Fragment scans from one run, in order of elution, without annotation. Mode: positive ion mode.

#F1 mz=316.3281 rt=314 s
|M/Z|I(rel)|
|:---|:---|
|105.032|7366|
|106.036|3683|
|106.083|2630|
|109.096|3860|
|115.056|3508|
|119.083|4735|
|149.060|10000|
|150.068|4035|
|155.137|3683|
|163.075|4035|
|177.091|2630|
|181.123|3683|
|194.979|4735|
|209.005|3860|
|213.964|3333|
|215.059|3508|
|219.151|3508|
|226.078|3860|
|227.179|3508|
|261.103|3860|
|263.202|4911|
|263.235|3508|
|279.225|5790|
|280.228|3333|
|281.207|9650|
|282.211|3683|

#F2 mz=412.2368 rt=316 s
|M/Z|I(rel)|
|:---|:---|
|101.061|1142|
|105.034|1732|
|106.037|1181|
|106.068|827|
|107.035|945|
|119.085|1969|
|123.044|1299|
|138.107|787|
|177.091|10000|
|178.095|1771|
|195.099|1378|
|201.114|2401|
|203.064|827|
|209.118|906|
|224.148|827|
|228.127|984|
|229.065|906|
|235.244|787|
|251.192|866|
|267.161|984|
|273.168|1299|
|323.141|787|
|333.171|866|
|357.256|827|
|377.193|1142|
|378.196|827|
|393.230|827|
|395.221|906|

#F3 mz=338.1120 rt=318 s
|M/Z|I(rel)|
|:---|:---|
|97.064|2567|
|109.098|3243|
|113.090|2839|
|126.934|3109|
|170.039|2703|
|214.063|2567|
|227.956|2567|
|283.004|2839|
|311.171|2839|
|312.973|2839|
|335.220|2163|
|336.215|1892|
|338.108|10000|

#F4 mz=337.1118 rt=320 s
|M/Z|I(rel)|
|:---|:---|
|123.044|1765|
|149.078|1934|
|230.101|1850|
|244.078|1597|
|295.190|1597|
|335.218|10000|

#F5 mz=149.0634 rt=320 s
|M/Z|I(rel)|
|:---|:---|
|105.034|10000|
|106.037|1871|
|107.037|613|
|128.052|678|
|130.007|904|
|130.963|581|

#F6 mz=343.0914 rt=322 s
|M/Z|I(rel)|
|:---|:---|
|105.033|10000|
|149.059|9728|
|150.062|2154|
|163.075|3912|
|164.075|1411|
|176.993|743|
|182.995|619|
|194.970|841|
|212.986|743|
|213.989|644|
|220.989|841|
|224.005|644|
|228.132|644|
|238.996|767|
|265.011|1856|
|267.010|941|
|268.022|1262|
|283.024|4606|
|284.032|1337|
|285.028|2178|
|286.029|644|
|287.020|916|
|303.185|644|
|322.127|644|
|325.196|1411|
|340.117|866|
|341.085|1559|
|341.144|1065|

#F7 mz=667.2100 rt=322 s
|M/Z|I(rel)|
|:---|:---|
|105.035|414|
|105.066|476|
|106.036|414|
|146.107|476|
|149.060|807|
|149.090|435|
|173.054|538|
|189.089|476|
|231.055|414|
|231.095|414|
|251.078|456|
|337.098|456|
|343.878|456|
|353.077|10000|
|353.176|456|
|354.079|2505|
|355.077|1511|
|365.195|435|
|369.073|456|
|397.192|435|
|407.192|476|
|415.035|559|
|507.725|456|
|509.694|538|
|513.273|559|
|530.156|662|
|633.395|456|
|664.433|435|

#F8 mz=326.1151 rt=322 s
|M/Z|I(rel)|
|:---|:---|
|101.023|1900|
|103.070|3200|
|105.032|9900|
|109.100|2600|
|115.953|2000|
|122.102|2000|
|137.127|2100|
|149.057|10000|
|150.059|1900|
|151.068|2400|
|153.135|2600|
|177.935|2300|
|181.030|2100|
|181.161|1900|
|190.041|2200|
|197.114|4600|
|199.045|1700|
|200.042|1900|
|225.060|2000|
|260.211|1900|
|267.266|5300|
|283.252|2200|
|285.277|9800|
|286.282|2200|
|306.072|2000|
|309.214|2300|
|323.160|2500|

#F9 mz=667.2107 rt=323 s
|M/Z|I(rel)|
|:---|:---|
|149.061|1536|
|149.090|498|
|186.118|498|
|210.120|394|
|211.089|394|
|213.093|415|
|229.073|726|
|251.170|436|
|269.102|498|
|334.105|436|
|338.107|394|
|338.941|477|
|339.124|457|
|341.269|436|
|351.142|394|
|353.079|10000|
|354.079|1287|
|355.082|457|
|356.094|768|
|384.049|394|
|408.211|436|
|473.241|519|
|474.171|519|
|506.274|540|
|507.250|560|
|511.234|415|
|665.310|436|
|665.419|415|

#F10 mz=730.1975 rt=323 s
|M/Z|I(rel)|
|:---|:---|
|137.990|761|
|149.059|4204|
|150.061|833|
|157.032|978|
|160.988|2391|
|179.000|2861|
|183.106|797|
|197.010|1522|
|215.018|1123|
|223.027|797|
|224.994|761|
|254.055|833|
|257.001|797|
|284.070|870|
|285.068|1232|
|285.122|906|
|296.020|870|
|298.162|833|
|309.041|870|
|310.060|833|
|337.093|1196|
|382.018|833|
|416.063|10000|
|417.063|1268|
|434.075|8911|
|435.080|2211|
|632.929|833|
|665.279|797|

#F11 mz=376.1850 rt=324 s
|M/Z|I(rel)|
|:---|:---|
|105.033|2000|
|106.037|612|
|109.062|364|
|131.068|314|
|149.060|10000|
|150.062|2148|
|155.104|331|
|195.121|314|
|195.143|331|
|205.127|347|
|221.150|397|
|233.039|347|
|242.122|397|
|267.154|248|
|305.165|430|
|337.105|331|
|343.241|479|
|346.238|347|
|373.259|430|

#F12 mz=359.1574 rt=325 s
|M/Z|I(rel)|
|:---|:---|
|99.045|806|
|105.034|5684|
|106.036|1129|
|137.130|806|
|149.059|6855|
|150.064|1613|
|162.090|766|
|163.076|10000|
|164.077|887|
|165.129|927|
|179.037|1008|
|189.129|766|
|203.065|847|
|205.118|766|
|209.151|806|
|211.139|847|
|211.966|766|
|214.110|766|
|216.140|1089|
|265.144|806|
|265.215|887|
|298.135|887|
|307.141|927|
|307.266|847|
|323.270|806|
|325.243|524|
|357.264|927|

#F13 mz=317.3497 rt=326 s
|M/Z|I(rel)|
|:---|:---|
|97.102|370|
|105.032|1540|
|107.081|390|
|111.117|448|
|123.043|741|
|126.064|370|
|149.059|10000|
|150.063|1501|
|151.060|409|
|155.145|429|
|165.088|370|
|169.011|390|
|177.129|390|
|178.089|390|
|182.077|409|
|205.164|468|
|207.142|370|
|217.200|370|
|222.223|370|
|237.231|390|
|238.221|468|
|263.235|487|
|264.244|507|
|279.234|448|
|293.158|429|
|301.250|429|
|315.121|429|
|315.203|448|

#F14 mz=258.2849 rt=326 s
|M/Z|I(rel)|
|:---|:---|
|103.058|4871|
|103.076|4871|
|121.098|4871|
|122.106|4871|
|123.119|7177|
|125.096|8718|
|135.112|10000|
|139.111|5383|
|145.071|6153|
|153.090|5129|
|163.076|5383|
|163.122|6923|
|171.100|4613|
|189.112|6153|
|217.190|5129|
|225.186|9484|
|234.100|4871|
|240.233|4871|

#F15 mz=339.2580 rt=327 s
|M/Z|I(rel)|
|:---|:---|
|97.968|310|
|125.093|282|
|130.078|296|
|142.971|296|
|152.975|282|
|159.970|296|
|169.998|338|
|173.992|268|
|182.072|282|
|184.052|296|
|188.046|268|
|192.086|296|
|196.022|352|
|200.056|268|
|211.058|268|
|216.903|296|
|224.074|282|
|253.106|254|
|254.049|268|
|254.968|522|
|304.190|310|
|337.104|10000|
|337.190|381|
|337.236|621|

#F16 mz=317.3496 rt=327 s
|M/Z|I(rel)|
|:---|:---|
|97.102|756|
|105.033|2577|
|106.038|1409|
|107.041|928|
|123.046|756|
|141.090|1306|
|141.958|996|
|149.059|10000|
|150.064|1856|
|155.139|1306|
|158.005|1031|
|159.968|1169|
|166.126|859|
|171.104|859|
|171.968|1409|
|173.117|996|
|189.169|859|
|193.159|1099|
|205.166|859|
|208.182|894|
|218.108|791|
|238.068|894|
|243.209|825|
|245.221|1134|
|253.251|1547|
|263.234|2715|
|269.131|791|
|315.157|1134|

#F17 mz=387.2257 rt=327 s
|M/Z|I(rel)|
|:---|:---|
|97.897|632|
|131.086|632|
|133.062|690|
|134.067|690|
|146.065|833|
|147.079|3276|
|157.064|632|
|158.075|1235|
|162.105|718|
|173.095|1121|
|191.002|632|
|191.106|10000|
|191.885|661|
|192.110|1063|
|203.110|632|
|217.117|747|
|218.070|661|
|236.139|690|
|237.147|5659|
|238.151|1437|
|245.135|632|
|252.112|1092|
|267.087|776|
|303.133|661|
|326.240|833|
|331.139|661|
|384.314|1035|
|387.227|661|

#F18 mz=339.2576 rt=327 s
|M/Z|I(rel)|
|:---|:---|
|98.956|260|
|125.055|301|
|144.963|260|
|145.966|369|
|149.061|260|
|157.975|287|
|159.966|287|
|161.968|260|
|177.090|287|
|194.061|260|
|201.022|287|
|212.081|274|
|215.065|287|
|223.098|205|
|230.091|383|
|251.170|260|
|253.113|465|
|265.130|287|
|275.166|260|
|294.091|315|
|294.971|274|
|303.147|342|
|337.104|10000|
|337.199|274|
|337.235|328|
|337.274|260|

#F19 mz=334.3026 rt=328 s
|M/Z|I(rel)|
|:---|:---|
|105.032|3198|
|106.037|807|
|116.975|590|
|143.131|590|
|149.059|10000|
|150.062|2920|
|156.092|901|
|163.066|590|
|173.146|590|
|179.141|652|
|189.163|621|
|190.996|590|
|192.996|590|
|207.036|590|
|207.165|590|
|209.009|745|
|209.150|590|
|223.063|901|
|224.064|714|
|225.046|621|
|227.119|652|
|229.951|590|
|241.157|745|
|281.253|714|
|291.200|714|
|312.115|652|
|324.175|714|
|332.319|1677|

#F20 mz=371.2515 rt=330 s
|M/Z|I(rel)|
|:---|:---|
|93.070|1887|
|100.047|2075|
|121.059|2264|
|125.096|5000|
|127.115|5286|
|143.078|1887|
|143.105|1887|
|149.056|3398|
|161.127|2075|
|165.167|2548|
|171.101|10000|
|172.106|2264|
|187.156|1887|
|189.109|3492|
|227.125|5096|
|259.240|1887|
|265.096|1887|
|268.264|1983|
|270.287|2264|
|288.938|1887|
|319.127|2643|
|328.201|2075|
|329.210|2170|
|335.243|2075|
|346.235|2170|
|350.189|2075|
|369.260|1983|
|369.354|3680|

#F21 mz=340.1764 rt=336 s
|M/Z|I(rel)|
|:---|:---|
|95.046|731|
|105.070|703|
|119.047|590|
|121.063|759|
|133.062|1714|
|135.081|3484|
|136.916|618|
|137.065|618|
|145.063|1152|
|148.085|618|
|153.061|590|
|160.089|646|
|163.072|1011|
|173.098|1545|
|174.097|1180|
|191.106|10000|
|192.064|646|
|192.109|1405|
|213.092|674|
|218.161|590|
|225.097|983|
|286.116|731|
|316.659|731|
|325.140|5420|
|326.144|1236|
|331.182|674|
|338.107|2668|
|338.195|590|

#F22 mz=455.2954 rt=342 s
|M/Z|I(rel)|
|:---|:---|
|125.095|1595|
|127.070|1522|
|135.116|1450|
|151.107|1522|
|172.138|1595|
|194.084|1305|
|223.146|1377|
|230.901|1522|
|239.087|1595|
|245.138|1450|
|266.109|10000|
|267.112|942|
|285.276|1377|
|293.211|1522|
|296.193|1160|
|299.199|1377|
|303.282|1522|
|324.208|1377|
|325.207|1450|
|335.145|1885|
|351.183|1450|
|395.273|1522|
|404.293|1595|
|413.256|1450|
|450.735|1740|
|453.267|2392|

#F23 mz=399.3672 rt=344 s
|M/Z|I(rel)|
|:---|:---|
|143.000|411|
|148.104|316|
|173.135|363|
|191.105|553|
|195.001|300|
|203.005|363|
|203.099|411|
|209.112|1011|
|223.104|348|
|243.085|379|
|245.077|237|
|296.188|316|
|296.293|10000|
|297.296|3760|
|298.298|395|
|299.155|316|
|312.028|332|
|315.133|300|
|315.249|300|
|341.192|348|
|353.161|316|
|385.254|363|

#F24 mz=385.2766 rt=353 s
|M/Z|I(rel)|
|:---|:---|
|109.067|5947|
|133.067|5674|
|138.094|5947|
|141.088|5134|
|141.109|5405|
|149.059|5947|
|165.100|5134|
|182.116|10000|
|199.067|5405|
|200.135|5947|
|227.098|5947|
|258.038|5947|
|321.125|6484|
|356.201|5134|
|360.238|5674|
|365.301|5134|
|383.314|3784|

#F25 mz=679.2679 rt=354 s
|M/Z|I(rel)|
|:---|:---|
|105.033|602|
|117.110|385|
|131.080|368|
|134.088|418|
|144.069|418|
|163.076|836|
|221.090|385|
|239.121|368|
|261.161|385|
|309.169|368|
|335.181|635|
|337.104|10000|
|337.232|368|
|338.104|2507|
|338.180|451|
|339.111|602|
|341.205|435|
|341.242|903|
|357.298|535|
|365.134|5635|
|366.138|1705|
|367.140|485|
|411.710|385|
|445.311|451|
|453.242|502|
|506.727|385|
|637.377|385|
|677.335|820|

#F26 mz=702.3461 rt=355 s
|M/Z|I(rel)|
|:---|:---|
|105.032|1180|
|163.074|2561|
|164.075|296|
|343.152|945|
|344.155|290|
|360.182|208|
|365.136|10000|

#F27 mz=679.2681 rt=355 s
|M/Z|I(rel)|
|:---|:---|
|105.031|714|
|163.072|902|
|184.079|1241|
|188.098|977|
|201.109|902|
|221.128|940|
|227.182|827|
|235.004|752|
|333.211|865|
|335.209|714|
|337.104|10000|
|338.105|2218|
|339.109|2068|
|340.003|827|
|340.142|714|
|352.925|714|
|365.137|8081|
|366.136|1918|
|399.092|1053|
|500.587|714|
|578.402|752|
|602.957|752|
|613.356|714|
|662.400|827|
|663.439|752|
|664.695|714|
|676.427|714|
|677.560|940|

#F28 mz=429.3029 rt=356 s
|M/Z|I(rel)|
|:---|:---|
|97.970|4810|
|106.040|3655|
|117.071|4040|
|121.006|3847|
|125.097|7885|
|127.075|3847|
|141.085|4425|
|182.114|8079|
|189.165|5194|
|196.093|8270|
|205.084|3847|
|209.055|4615|
|223.984|4425|
|231.046|3847|
|270.091|4425|
|271.242|4615|
|277.216|3847|
|279.184|4230|
|287.170|3847|
|323.314|6155|
|329.202|3847|
|336.161|4230|
|375.286|3847|
|390.760|4615|
|404.992|4040|
|405.753|4810|
|416.370|4615|
|427.096|10000|

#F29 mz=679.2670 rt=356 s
|M/Z|I(rel)|
|:---|:---|
|133.088|742|
|147.121|1016|
|170.000|859|
|175.132|781|
|189.045|898|
|198.919|742|
|235.199|781|
|265.134|742|
|318.991|781|
|321.179|859|
|334.978|781|
|337.104|10000|
|339.109|781|
|356.925|859|
|365.134|5195|
|366.139|1133|
|367.147|781|
|367.268|742|
|369.340|742|
|370.070|859|
|388.096|859|
|463.286|742|
|474.154|742|
|521.857|781|
|588.053|859|
|617.084|820|
|645.369|781|
|661.382|781|

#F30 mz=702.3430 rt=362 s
|M/Z|I(rel)|
|:---|:---|
|105.033|685|
|163.075|3191|
|164.077|315|
|343.154|1210|
|344.155|345|
|360.180|276|
|365.136|10000|

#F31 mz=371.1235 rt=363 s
|M/Z|I(rel)|
|:---|:---|
|105.033|6445|
|106.036|1677|
|150.980|806|
|161.129|806|
|163.007|939|
|163.076|10000|
|164.080|1107|
|164.980|772|
|192.023|806|
|193.005|1006|
|198.977|739|
|201.019|772|
|212.978|739|
|219.997|806|
|268.023|772|
|281.048|1107|
|295.047|806|
|309.092|2147|
|311.049|1644|
|319.123|806|
|339.036|1174|
|341.023|772|
|368.144|1343|
|369.111|1410|
|369.144|1107|
|369.305|1040|
|369.356|1309|
|369.424|1074|

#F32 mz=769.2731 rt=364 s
|M/Z|I(rel)|
|:---|:---|
|105.034|2461|
|105.070|859|
|107.091|898|
|179.002|1250|
|181.118|938|
|203.017|938|
|227.140|820|
|235.004|859|
|237.222|1055|
|238.055|898|
|258.031|859|
|284.055|820|
|305.062|977|
|339.051|898|
|341.073|859|
|356.047|898|
|364.151|820|
|365.132|1289|
|379.167|898|
|399.108|1055|
|427.104|10000|
|428.110|3906|
|429.103|1602|
|437.221|1055|
|445.119|2344|
|511.711|898|
|724.375|898|
|767.440|859|

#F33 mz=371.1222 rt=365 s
|M/Z|I(rel)|
|:---|:---|
|91.055|1163|
|105.033|7236|
|106.038|1163|
|147.113|1744|
|163.075|10000|
|164.078|1075|
|173.099|640|
|203.172|640|
|212.979|727|
|220.986|814|
|222.991|640|
|231.022|698|
|249.057|843|
|262.995|727|
|267.015|668|
|311.056|1221|
|311.098|1309|
|312.073|727|
|313.045|756|
|333.705|785|
|337.288|668|
|353.269|668|
|357.040|668|
|368.143|1744|
|369.113|756|
|369.143|814|
|369.259|1133|
|369.346|2355|

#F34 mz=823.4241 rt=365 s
|M/Z|I(rel)|
|:---|:---|
|127.068|645|
|146.110|677|
|167.068|710|
|176.138|613|
|177.087|613|
|203.167|871|
|294.981|645|
|365.136|7002|
|366.136|1097|
|385.445|742|
|392.082|677|
|403.158|645|
|479.083|677|
|481.175|677|
|481.254|10000|
|482.258|3516|
|483.260|839|
|483.665|645|
|527.226|710|
|571.557|677|
|645.294|677|
|649.442|645|
|661.444|839|
|726.544|645|
|791.535|613|

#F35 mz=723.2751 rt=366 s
|M/Z|I(rel)|
|:---|:---|
|105.032|593|
|114.102|268|
|133.097|224|
|143.102|224|
|158.976|235|
|212.130|291|
|228.130|268|
|231.197|324|
|249.110|280|
|272.015|268|
|298.083|235|
|299.234|235|
|309.126|268|
|324.204|246|
|362.120|235|
|365.139|369|
|379.158|268|
|381.109|10000|
|381.268|235|
|382.113|2695|
|383.107|1040|
|415.222|235|
|429.181|257|
|545.377|246|
|555.313|336|
|621.319|246|
|715.051|257|
|720.399|235|

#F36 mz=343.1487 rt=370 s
|M/Z|I(rel)|
|:---|:---|
|105.033|4758|
|106.036|443|
|163.075|10000|
|164.077|1340|
|191.103|255|
|204.836|255|
|248.110|335|
|273.256|255|
|280.874|255|
|325.254|201|
|341.274|241|
|341.363|255|

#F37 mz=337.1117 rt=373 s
|M/Z|I(rel)|
|:---|:---|
|121.100|1572|
|189.008|1509|
|215.016|1320|
|223.024|1320|
|248.007|1320|
|287.234|1698|
|296.178|1320|
|296.921|1195|
|305.224|1195|
|313.839|1446|
|319.202|1069|
|321.243|1572|
|335.125|10000|
|335.174|1383|
|335.215|1887|
|335.259|1132|

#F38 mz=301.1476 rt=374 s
|M/Z|I(rel)|
|:---|:---|
|109.100|3334|
|118.098|3502|
|121.100|4336|
|137.030|3334|
|137.097|3334|
|151.080|3667|
|160.912|4336|
|161.132|3334|
|183.098|3169|
|205.192|3169|
|215.059|3502|
|245.079|9172|
|257.245|2334|
|258.249|10000|
|263.237|3169|
|267.238|2168|
|268.157|3334|
|282.052|3169|
|283.151|3169|
|285.277|2668|
|299.251|3667|

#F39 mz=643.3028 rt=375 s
|M/Z|I(rel)|
|:---|:---|
|91.055|638|
|105.078|667|
|154.002|638|
|175.140|609|
|177.108|724|
|183.017|609|
|211.164|580|
|234.943|580|
|249.098|667|
|267.174|696|
|301.144|754|
|311.950|667|
|322.188|609|
|323.063|667|
|359.254|580|
|365.136|10000|
|365.206|580|
|366.136|2812|
|367.254|724|
|369.287|840|
|408.232|609|
|468.313|609|
|500.743|580|
|506.212|609|
|535.125|724|
|587.369|724|
|605.389|667|
|625.413|580|

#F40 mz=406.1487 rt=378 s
|M/Z|I(rel)|
|:---|:---|
|133.013|386|
|149.044|1775|
|150.044|530|
|167.055|2720|
|168.056|357|
|191.001|1244|
|207.031|1726|
|209.011|1196|
|210.012|309|
|211.012|357|
|223.063|10000|
|224.064|1919|
|225.043|5063|
|226.045|1196|
|227.030|588|
|250.986|338|
|265.014|685|
|268.000|328|
|282.053|463|
|283.028|328|
|285.009|472|
|297.082|2595|
|298.081|752|
|299.063|2893|
|300.061|810|
|301.055|501|
|355.072|501|
|371.097|906|

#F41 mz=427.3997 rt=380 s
|M/Z|I(rel)|
|:---|:---|
|119.083|341|
|124.988|298|
|125.137|284|
|148.983|284|
|159.112|284|
|177.107|269|
|184.124|269|
|233.151|284|
|233.935|284|
|234.921|298|
|238.224|298|
|241.865|355|
|243.221|355|
|309.154|269|
|324.325|10000|
|325.327|3022|
|326.332|425|
|341.982|341|
|343.185|298|
|359.179|440|
|375.209|284|
|386.179|326|
|404.780|383|
|406.121|269|
|408.304|269|
|409.289|284|
|425.216|213|
|425.310|312|

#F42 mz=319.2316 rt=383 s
|M/Z|I(rel)|
|:---|:---|
|159.117|3655|
|178.840|3847|
|206.033|4039|
|224.890|5000|
|241.083|4426|
|259.205|3847|
|279.234|3655|
|308.176|3847|
|316.313|3847|
|317.209|10000|

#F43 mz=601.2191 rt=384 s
|M/Z|I(rel)|
|:---|:---|
|105.033|7743|
|131.082|6450|
|159.137|8386|
|193.143|6450|
|203.093|6772|
|227.128|7421|
|233.079|8708|
|234.148|6772|
|239.109|10000|
|253.922|6129|
|256.071|6450|
|261.110|7421|
|281.892|6772|
|329.683|7743|
|342.207|7421|
|358.053|7099|
|363.180|6129|
|385.231|6772|
|415.244|6772|
|433.231|6450|
|446.163|6129|
|507.286|6450|
|523.394|8386|
|573.117|7743|
|585.339|5485|
|599.452|4193|

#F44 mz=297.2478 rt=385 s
|M/Z|I(rel)|
|:---|:---|
|99.083|1008|
|115.072|858|
|121.102|1157|
|123.115|2126|
|125.130|1082|
|127.112|1642|
|131.107|970|
|135.117|1791|
|153.128|7725|
|155.110|858|
|167.068|1008|
|177.126|1530|
|181.121|1306|
|197.153|1268|
|233.225|3208|
|234.233|933|
|237.182|895|
|239.237|1530|
|243.210|1903|
|244.214|1754|
|251.234|1829|
|253.903|895|
|257.247|10000|
|261.219|1306|
|275.262|1231|
|276.140|1157|
|279.232|5933|
|295.227|1119|

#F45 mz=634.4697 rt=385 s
|M/Z|I(rel)|
|:---|:---|
|91.057|3498|
|105.072|3333|
|107.083|3498|
|109.100|3333|
|116.118|3666|
|165.098|3333|
|178.997|3333|
|221.137|3666|
|247.212|3999|
|283.118|3666|
|337.100|6499|
|337.859|3333|
|338.111|3498|
|339.025|3498|
|359.258|3333|
|373.252|4832|
|385.129|3333|
|389.252|3498|
|425.228|3498|
|436.789|3333|
|437.026|3333|
|445.320|3333|
|471.789|3834|
|484.155|3333|
|570.540|3498|
|604.878|4667|
|617.422|10000|
|618.422|9832|

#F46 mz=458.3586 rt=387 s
|M/Z|I(rel)|
|:---|:---|
|105.068|686|
|121.067|686|
|133.083|2451|
|134.089|751|
|135.116|784|
|148.017|784|
|151.092|686|
|165.090|1569|
|167.107|654|
|175.127|784|
|181.014|686|
|198.048|751|
|205.056|751|
|309.011|719|
|315.179|10000|
|316.187|2059|
|335.249|1438|
|351.161|719|
|369.156|1144|
|387.178|883|
|405.333|751|
|418.369|850|
|421.298|915|
|422.302|883|
|441.319|4707|
|442.324|4150|
|443.321|883|
|455.335|751|

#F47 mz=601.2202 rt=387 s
|M/Z|I(rel)|
|:---|:---|
|105.032|7419|
|115.114|6129|
|135.102|6129|
|150.063|6129|
|154.996|6448|
|171.036|6772|
|181.094|6129|
|214.174|10000|
|272.189|6772|
|283.854|6129|
|298.729|6448|
|323.721|8062|
|326.298|7095|
|345.203|6448|
|356.779|6448|
|361.205|6448|
|420.221|6772|
|495.193|6772|
|503.309|8386|
|506.807|8705|
|558.749|6448|
|583.420|6448|
|583.708|6448|
|584.397|4838|
|593.919|5481|
|594.424|8062|
|597.891|8386|
|599.414|9676|

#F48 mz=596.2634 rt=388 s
|M/Z|I(rel)|
|:---|:---|
|105.033|4529|
|106.038|1152|
|133.088|524|
|143.109|576|
|149.059|5132|
|159.119|524|
|163.075|10000|
|164.077|707|
|166.090|786|
|193.085|2644|
|211.078|550|
|221.116|2120|
|230.153|550|
|252.991|602|
|293.174|576|
|309.206|1335|
|311.229|524|
|341.102|4109|
|342.106|1047|
|353.276|524|
|369.137|576|
|399.143|1230|
|403.757|576|
|511.299|550|
|567.060|550|
|579.220|733|
|580.207|550|
|586.916|602|

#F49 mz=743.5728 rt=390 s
|M/Z|I(rel)|
|:---|:---|
|116.116|3024|
|173.154|10000|
|174.159|3024|
|230.844|2352|
|231.197|5461|
|233.172|4370|
|234.172|2017|
|250.203|2017|
|269.716|2773|
|289.235|3614|
|298.738|3530|
|299.225|2185|
|299.249|2940|
|328.258|2017|
|330.235|4117|
|356.779|2268|
|395.174|2857|
|405.317|2185|
|406.331|2017|
|414.827|2688|
|424.318|2101|
|445.344|2017|
|451.833|2268|
|465.342|2017|
|539.905|2352|
|556.983|2017|
|734.557|5377|
|735.037|2185|

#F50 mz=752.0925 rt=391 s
|M/Z|I(rel)|
|:---|:---|
|101.093|4311|
|115.109|10000|
|116.112|4311|
|117.090|7930|
|173.153|8449|
|175.133|3449|
|231.193|6551|
|261.155|3449|
|308.240|3795|
|333.223|5000|
|347.278|3276|
|356.791|3795|
|381.276|3276|
|410.255|3449|
|579.312|3449|
|647.250|3276|
|699.623|3276|
|706.877|3276|
|710.106|3622|
|729.098|3449|
|743.051|6724|
|744.079|5865|
|745.568|3449|
|746.531|3276|
|748.410|3449|
|749.451|3622|
|750.353|3276|

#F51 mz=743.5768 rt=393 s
|M/Z|I(rel)|
|:---|:---|
|115.116|4525|
|117.090|10000|
|133.083|2739|
|143.067|3214|
|159.137|3811|
|173.153|8811|
|174.156|9884|
|199.090|2739|
|214.152|7978|
|217.179|3096|
|231.194|7261|
|232.196|2739|
|241.197|3096|
|269.719|6072|
|283.262|2857|
|289.241|3572|
|291.225|2739|
|301.214|2976|
|348.276|3453|
|386.320|5239|
|405.316|3811|
|414.832|3811|
|427.151|2976|
|465.332|3928|
|481.357|3572|
|705.035|2857|
|740.482|3811|
|741.517|2976|

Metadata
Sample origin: Homo sapiens
Acquired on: maXis
Sample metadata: material: skin swab
Title: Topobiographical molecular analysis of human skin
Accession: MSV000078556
